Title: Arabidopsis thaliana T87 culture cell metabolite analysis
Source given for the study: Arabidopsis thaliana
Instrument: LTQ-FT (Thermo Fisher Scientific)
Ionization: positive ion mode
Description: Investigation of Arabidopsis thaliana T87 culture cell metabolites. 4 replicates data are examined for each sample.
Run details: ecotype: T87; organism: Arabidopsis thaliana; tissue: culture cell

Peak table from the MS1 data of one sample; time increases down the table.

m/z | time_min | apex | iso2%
1087.051 | 35.57 | 6.7e3 | -
944.786 | 35.58 | 1.6e4 | -
944.828 | 35.60 | 9.8e3 | -
252.217 | 35.60 | 9.1e3 | -
250.209 | 35.60 | 6.7e3 | -
271.190 | 35.60 | 4.4e3 | -
727.240 | 35.61 | 8.0e3 | -
905.459 | 35.63 | 1.1e4 | -
271.188 | 35.71 | 4.1e4 | -
869.204 | 35.71 | 2.1e4 | -
1143.476 | 35.71 | 2.0e4 | -
1034.478 | 35.71 | 7.3e3 | -
250.209 | 35.71 | 5.7e3 | -
987.592 | 35.74 | 1.0e4 | -
1206.837 | 35.74 | 9.4e3 | -
223.477 | 35.74 | 6.1e3 | -
266.230 | 35.76 | 8.2e3 | -
535.197 | 35.77 | 1.1e4 | -
1086.252 | 35.79 | 1.0e4 | -
879.329 | 35.79 | 7.9e3 | -
1034.667 | 35.82 | 1.5e4 | -
223.477 | 35.82 | 5.0e3 | -
207.159 | 35.82 | 4.1e3 | -
944.872 | 35.84 | 1.3e4 | -
229.141 | 35.84 | 5.9e3 | -
905.459 | 35.87 | 1.4e4 | -
1086.503 | 35.88 | 1.5e4 | -
391.284 | 35.92 | 7.1e3 | -
223.478 | 35.92 | 3.7e3 | -
207.159 | 35.93 | 6.7e3 | -
704.523 | 35.95 | 5.4e3 | -
1087.201 | 35.96 | 1.3e4 | -
224.186 | 36.00 | 4.3e3 | -
294.266 | 36.01 | 3.7e3 | -
945.482 | 36.04 | 1.2e4 | -
391.285 | 36.04 | 7.9e3 | -
295.267 | 36.06 | 5.3e3 | -
921.298 | 36.12 | 5.2e3 | -
295.268 | 36.12 | 3.3e3 | -
266.233 | 36.14 | 2.8e4 | -
224.185 | 36.15 | 6.4e3 | -
267.235 | 36.19 | 6.2e3 | -
252.219 | 36.19 | 5.5e3 | -
250.209 | 36.25 | 6.0e3 | -
905.501 | 36.28 | 1.0e4 | -
207.159 | 36.31 | 5.4e3 | -
266.232 | 36.36 | 3.1e4 | -
249.206 | 36.38 | 3.0e4 | -
252.216 | 36.38 | 8.0e3 | -
223.479 | 36.38 | 4.4e3 | -
1086.454 | 36.39 | 8.5e3 | -
1086.304 | 36.39 | 7.9e3 | -
272.191 | 36.39 | 5.3e3 | -
1034.479 | 36.44 | 8.9e3 | -
295.267 | 36.44 | 4.2e3 | -
512.273 | 36.55 | 4.1e3 | -
223.478 | 36.58 | 3.8e3 | -
272.191 | 36.60 | 6.6e3 | -
224.185 | 36.65 | 7.0e3 | -
250.210 | 36.71 | 5.6e3 | -
333.185 | 36.73 | 7.9e3 | -
207.159 | 36.73 | 6.3e3 | -
271.190 | 36.74 | 3.7e3 | -
324.671 | 36.76 | 7.6e3 | -
469.280 | 36.76 | 7.1e3 | -
487.291 | 36.76 | 6.8e3 | -
631.333 | 36.78 | 1.8e4 | -
325.238 | 36.78 | 7.0e3 | -
333.185 | 36.79 | 1.1e4 | -
324.672 | 36.79 | 7.6e3 | -
333.188 | 36.79 | 5.3e3 | -
335.659 | 36.79 | 4.7e3 | -
324.674 | 36.79 | 3.5e3 | -
252.216 | 36.81 | 9.6e3 | -
733.297 | 36.81 | 9.0e3 | -
224.185 | 36.82 | 7.2e3 | -
295.267 | 36.87 | 5.8e3 | -
271.188 | 36.89 | 3.6e4 | -
252.217 | 36.92 | 7.5e3 | -
207.160 | 36.93 | 3.5e3 | -
702.509 | 36.95 | 4.2e3 | -
266.235 | 36.95 | 2.6e3 | -
335.197 | 36.98 | 8.7e3 | -
357.179 | 36.98 | 8.4e3 | -
223.476 | 37.00 | 4.0e3 | -
380.255 | 37.01 | 1.9e4 | -
512.273 | 37.03 | 7.1e3 | -
267.236 | 37.08 | 5.4e3 | -
223.480 | 37.09 | 3.1e3 | -
272.191 | 37.11 | 7.5e3 | -
324.207 | 37.11 | 4.5e3 | -
661.252 | 37.13 | 1.1e4 | -
266.232 | 37.14 | 2.9e4 | -
271.188 | 37.16 | 3.9e4 | -
295.268 | 37.16 | 2.9e3 | -
229.141 | 37.17 | 4.7e3 | -
224.185 | 37.21 | 6.9e3 | -
294.265 | 37.29 | 2.0e4 | -
249.206 | 37.30 | 3.2e4 | -
252.217 | 37.32 | 8.1e3 | -
252.217 | 37.35 | 8.8e3 | -
272.192 | 37.35 | 5.3e3 | -
266.234 | 37.41 | 1.5e4 | -
250.209 | 37.41 | 6.8e3 | -
223.478 | 37.46 | 6.2e3 | -
671.326 | 37.51 | 3.6e4 | -
252.217 | 37.51 | 7.4e3 | -
649.344 | 37.53 | 3.4e4 | -
271.188 | 37.53 | 3.3e4 | -
229.141 | 37.54 | 6.5e3 | -
333.186 | 37.54 | 3.5e3 | -
1055.591 | 37.56 | 4.7e3 | -
333.184 | 37.56 | 3.8e3 | -
295.267 | 37.57 | 6.4e3 | -
224.185 | 37.57 | 5.9e3 | -
685.481 | 37.61 | 5.7e3 | -
905.269 | 37.61 | 3.2e3 | -
873.312 | 37.62 | 8.1e3 | -
905.303 | 37.65 | 2.3e4 | -
271.188 | 37.67 | 3.0e4 | -
224.185 | 37.67 | 7.8e3 | -
207.159 | 37.72 | 5.1e3 | -
294.264 | 37.73 | 2.8e4 | -
229.141 | 37.80 | 5.0e3 | -
391.285 | 37.86 | 9.5e3 | -
271.190 | 37.86 | 3.7e3 | -
272.191 | 37.88 | 6.4e3 | -
223.478 | 37.90 | 3.7e3 | -
1164.577 | 37.91 | 4.3e3 | -
266.233 | 37.93 | 2.5e4 | -
711.245 | 37.94 | 1.5e4 | -
803.272 | 37.96 | 8.0e3 | -
272.192 | 37.96 | 7.3e3 | -
249.206 | 37.99 | 3.8e4 | -
252.217 | 37.99 | 8.9e3 | -
272.191 | 38.02 | 5.8e3 | -
267.235 | 38.02 | 5.2e3 | -
295.267 | 38.04 | 6.1e3 | -
229.141 | 38.04 | 5.0e3 | -
704.524 | 38.09 | 4.6e3 | -
294.264 | 38.14 | 1.8e4 | -
839.435 | 38.15 | 1.2e4 | -
642.257 | 38.17 | 2.0e4 | -
691.262 | 38.17 | 4.8e3 | -
223.475 | 38.22 | 3.9e3 | -
272.191 | 38.23 | 6.7e3 | -
295.267 | 38.25 | 4.7e3 | -
905.302 | 38.27 | 9.1e3 | -
207.159 | 38.31 | 5.2e3 | -
512.273 | 38.31 | 5.1e3 | -
272.191 | 38.31 | 4.8e3 | -
267.236 | 38.35 | 6.3e3 | -
906.305 | 38.35 | 4.9e3 | -
266.232 | 38.39 | 3.5e4 | -
702.508 | 38.39 | 7.2e3 | -
272.191 | 38.41 | 5.8e3 | -
688.501 | 38.41 | 3.1e3 | -
250.209 | 38.49 | 5.9e3 | -
663.360 | 38.56 | 1.4e4 | -
856.455 | 38.56 | 5.9e3 | -
861.411 | 38.56 | 4.5e3 | -
685.342 | 38.57 | 1.7e4 | -
252.217 | 38.57 | 6.2e3 | -
272.192 | 38.57 | 6.0e3 | -
512.273 | 38.57 | 5.2e3 | -
680.386 | 38.60 | 2.0e4 | -
391.285 | 38.62 | 7.8e3 | -
249.206 | 38.64 | 3.1e4 | -
942.335 | 38.69 | 1.4e4 | -
229.141 | 38.69 | 5.0e3 | -
252.217 | 38.70 | 7.9e3 | -
223.475 | 38.70 | 3.6e3 | -
651.360 | 38.72 | 3.2e4 | -
633.349 | 38.72 | 6.3e3 | -
334.193 | 38.72 | 3.9e3 | -
668.386 | 38.73 | 4.3e4 | -
673.342 | 38.73 | 2.9e4 | -
224.185 | 38.77 | 6.1e3 | -
267.236 | 38.77 | 4.8e3 | -
207.159 | 38.78 | 5.6e3 | -
295.267 | 38.78 | 5.5e3 | -
1305.734 | 38.80 | 6.6e3 | -
272.191 | 38.80 | 5.3e3 | -
252.217 | 38.81 | 5.6e3 | -
229.141 | 38.86 | 4.9e3 | -
1306.070 | 38.88 | 3.0e3 | -
249.206 | 38.89 | 3.3e4 | -
316.285 | 38.89 | 6.4e3 | -
224.186 | 38.89 | 3.6e3 | -
1305.402 | 38.94 | 6.1e3 | -
294.267 | 38.94 | 1.7e3 | -
692.386 | 38.97 | 4.5e3 | -
294.264 | 39.01 | 2.2e4 | -
207.160 | 39.01 | 2.7e3 | -
252.217 | 39.04 | 7.4e3 | -
224.185 | 39.04 | 7.0e3 | -
324.207 | 39.04 | 4.0e3 | -
688.500 | 39.04 | 3.7e3 | -
249.207 | 39.06 | 1.6e4 | -
512.273 | 39.06 | 5.9e3 | -
271.188 | 39.09 | 4.1e4 | -
391.284 | 39.09 | 7.2e3 | -
686.484 | 39.10 | 3.8e3 | -
207.159 | 39.18 | 5.9e3 | -
223.473 | 39.18 | 3.6e3 | -
711.497 | 39.22 | 5.0e3 | -
707.463 | 39.22 | 3.8e3 | -
692.387 | 39.23 | 7.5e3 | -
337.631 | 39.27 | 5.8e3 | -
337.634 | 39.28 | 1.5e4 | -
678.268 | 39.28 | 1.0e4 | -
872.414 | 39.28 | 9.3e3 | -
436.223 | 39.28 | 7.0e3 | -
252.218 | 39.28 | 3.8e3 | -
249.206 | 39.30 | 2.8e4 | -
845.411 | 39.30 | 5.4e3 | -
272.191 | 39.30 | 5.1e3 | -
229.141 | 39.30 | 4.2e3 | -
267.236 | 39.31 | 6.2e3 | -
436.217 | 39.31 | 4.1e3 | -
223.475 | 39.31 | 3.4e3 | -
225.089 | 39.31 | 2.8e3 | -
677.264 | 39.33 | 2.0e4 | -
337.637 | 39.33 | 6.7e3 | -
338.137 | 39.33 | 5.1e3 | -
919.340 | 39.33 | 5.0e3 | -
337.628 | 39.33 | 4.5e3 | -
703.512 | 39.33 | 4.2e3 | -
686.484 | 39.33 | 4.2e3 | -
225.091 | 39.33 | 2.9e3 | -
685.342 | 39.35 | 1.1e4 | -
663.360 | 39.35 | 4.3e3 | -
872.468 | 39.35 | 4.2e3 | -
436.228 | 39.35 | 3.1e3 | -
266.232 | 39.36 | 3.3e4 | -
250.209 | 39.36 | 6.5e3 | -
207.159 | 39.36 | 4.8e3 | -
272.191 | 39.38 | 5.2e3 | -
295.267 | 39.38 | 4.4e3 | -
680.386 | 39.39 | 1.0e4 | -
472.679 | 39.44 | 6.5e3 | -
250.209 | 39.44 | 5.1e3 | -
668.386 | 39.52 | 1.7e4 | -
673.342 | 39.52 | 1.4e4 | -
272.191 | 39.52 | 5.6e3 | -
707.464 | 39.54 | 4.2e3 | -
651.360 | 39.57 | 1.1e4 | -
669.389 | 39.57 | 6.2e3 | -
668.368 | 39.57 | 2.5e3 | -
652.364 | 39.62 | 4.1e3 | -
266.235 | 39.62 | 3.2e3 | -
224.185 | 39.65 | 5.4e3 | -
207.159 | 39.65 | 3.7e3 | -
223.472 | 39.70 | 4.1e3 | -
249.206 | 39.72 | 3.2e4 | -
229.141 | 39.73 | 5.4e3 | -
224.185 | 39.73 | 5.0e3 | -
271.191 | 39.73 | 2.4e3 | -
320.243 | 39.78 | 3.7e3 | -
644.385 | 39.81 | 4.6e3 | -
702.508 | 39.83 | 7.7e3 | -
207.159 | 39.85 | 5.1e3 | -
223.474 | 39.85 | 3.4e3 | -
1111.934 | 39.88 | 3.2e3 | -
889.307 | 39.91 | 8.6e3 | -
252.217 | 39.91 | 5.6e3 | -
224.185 | 39.91 | 4.9e3 | -
692.386 | 39.94 | 6.0e3 | -
249.206 | 39.97 | 3.0e4 | -
266.234 | 39.97 | 1.7e4 | -
272.191 | 39.97 | 9.9e3 | -
267.235 | 39.97 | 6.4e3 | -
252.217 | 40.01 | 5.2e3 | -
942.334 | 40.02 | 1.4e4 | -
250.209 | 40.02 | 6.0e3 | -
703.511 | 40.02 | 4.0e3 | -
271.188 | 40.04 | 4.3e4 | -
711.497 | 40.04 | 6.0e3 | -
250.203 | 40.04 | 1.7e3 | -
271.185 | 40.05 | 1.1e4 | -
249.206 | 40.09 | 3.1e4 | -
228.195 | 40.09 | 5.0e3 | -
266.232 | 40.12 | 3.3e4 | -
252.216 | 40.12 | 5.4e3 | -
728.522 | 40.15 | 2.6e3 | -
687.497 | 40.17 | 1.2e4 | -
391.285 | 40.17 | 7.3e3 | -
249.206 | 40.20 | 3.5e4 | -
685.481 | 40.20 | 9.2e3 | -
704.523 | 40.20 | 6.3e3 | -
223.473 | 40.23 | 4.7e3 | -
709.480 | 40.25 | 7.8e3 | -
207.159 | 40.25 | 4.9e3 | -
512.273 | 40.26 | 7.7e3 | -
266.232 | 40.28 | 2.6e4 | -
250.177 | 40.28 | 6.6e3 | -
252.217 | 40.28 | 5.6e3 | -
271.188 | 40.30 | 4.0e4 | -
224.185 | 40.30 | 6.1e3 | -
686.483 | 40.31 | 3.9e3 | -
728.525 | 40.33 | 5.1e3 | -
224.186 | 40.38 | 5.3e3 | -
294.265 | 40.39 | 1.2e4 | -
249.207 | 40.41 | 1.2e4 | -
761.328 | 40.42 | 1.8e4 | -
730.287 | 40.44 | 1.5e4 | -
696.328 | 40.45 | 1.2e4 | -
1034.989 | 40.45 | 1.2e4 | -
329.680 | 40.47 | 4.5e4 | -
249.206 | 40.47 | 3.7e4 | -
687.849 | 40.47 | 2.2e4 | -
233.118 | 40.47 | 2.0e4 | -
694.336 | 40.47 | 1.1e4 | -
701.341 | 40.47 | 1.1e4 | -
704.335 | 40.48 | 3.9e4 | -
694.352 | 40.48 | 1.3e4 | -
694.463 | 40.48 | 9.3e3 | -
1036.037 | 40.50 | 3.8e4 | -
456.923 | 40.50 | 2.6e4 | -
694.428 | 40.50 | 2.4e4 | -
349.673 | 40.50 | 2.4e4 | -
223.471 | 40.50 | 1.7e4 | -
694.365 | 40.50 | 1.4e4 | -
458.920 | 40.50 | 1.0e4 | -
1371.830 | 40.51 | 4.1e4 | -
700.341 | 40.51 | 3.7e4 | -
231.470 | 40.51 | 3.2e4 | -
330.183 | 40.51 | 2.9e4 | -
676.855 | 40.51 | 2.9e4 | -
456.933 | 40.51 | 2.4e4 | -
458.572 | 40.51 | 1.6e4 | -
677.234 | 40.51 | 1.0e4 | -
685.373 | 40.53 | 3.7e4 | -
225.795 | 40.53 | 3.1e4 | -
697.410 | 40.53 | 2.9e4 | -
677.427 | 40.53 | 2.6e4 | -
679.362 | 40.53 | 2.3e4 | -
677.346 | 40.53 | 2.3e4 | -
231.465 | 40.53 | 2.3e4 | -
451.577 | 40.53 | 1.9e4 | -
694.356 | 40.53 | 1.7e4 | -
419.714 | 40.53 | 1.7e4 | -
339.691 | 40.53 | 1.6e4 | -
223.468 | 40.53 | 1.6e4 | -
694.237 | 40.53 | 1.5e4 | -
1373.637 | 40.53 | 1.4e4 | -
1353.871 | 40.53 | 1.4e4 | -
667.867 | 40.54 | 4.1e4 | -
515.311 | 40.54 | 3.7e4 | -
451.244 | 40.54 | 3.5e4 | -
451.248 | 40.54 | 3.4e4 | -
704.836 | 40.54 | 2.9e4 | -
677.418 | 40.54 | 2.5e4 | -
347.698 | 40.54 | 2.2e4 | -
700.375 | 40.54 | 2.0e4 | -
677.310 | 40.54 | 1.8e4 | -
677.341 | 40.54 | 1.6e4 | -
329.685 | 40.56 | 4.5e4 | -
497.301 | 40.56 | 3.8e4 | -
456.919 | 40.56 | 2.2e4 | -
219.788 | 40.56 | 2.0e4 | -
257.661 | 40.56 | 1.9e4 | -
677.438 | 40.56 | 1.6e4 | -
677.279 | 40.56 | 1.5e4 | -
1354.046 | 40.56 | 1.4e4 | -
677.251 | 40.56 | 1.3e4 | -
685.398 | 40.57 | 3.6e4 | -
231.466 | 40.57 | 3.6e4 | -
687.876 | 40.57 | 3.3e4 | -
329.678 | 40.57 | 3.0e4 | -
696.388 | 40.57 | 3.0e4 | -
1372.832 | 40.57 | 2.9e4 | -
687.851 | 40.57 | 2.9e4 | -
339.184 | 40.57 | 2.7e4 | -
685.365 | 40.57 | 2.7e4 | -
699.384 | 40.57 | 1.2e4 | -
338.434 | 40.57 | 1.2e4 | -
225.791 | 40.59 | 4.5e4 | -
1382.208 | 40.59 | 3.9e4 | -
231.469 | 40.59 | 3.8e4 | -
451.258 | 40.59 | 2.9e4 | -
225.789 | 40.59 | 2.7e4 | -
456.925 | 40.59 | 2.5e4 | -
451.587 | 40.59 | 2.2e4 | -
678.404 | 40.59 | 1.9e4 | -
226.124 | 40.59 | 1.7e4 | -
677.863 | 40.59 | 1.7e4 | -
457.253 | 40.59 | 1.7e4 | -
219.787 | 40.59 | 1.5e4 | -
1034.489 | 40.59 | 1.5e4 | -
233.122 | 40.59 | 1.5e4 | -
1353.562 | 40.59 | 1.4e4 | -
1357.760 | 40.60 | 4.5e4 | -
231.467 | 40.60 | 3.6e4 | -
1336.661 | 40.60 | 2.2e4 | -
841.435 | 40.60 | 2.1e4 | -
458.586 | 40.60 | 1.8e4 | -
233.120 | 40.60 | 1.5e4 | -
458.578 | 40.60 | 1.1e4 | -
339.192 | 40.62 | 4.1e4 | -
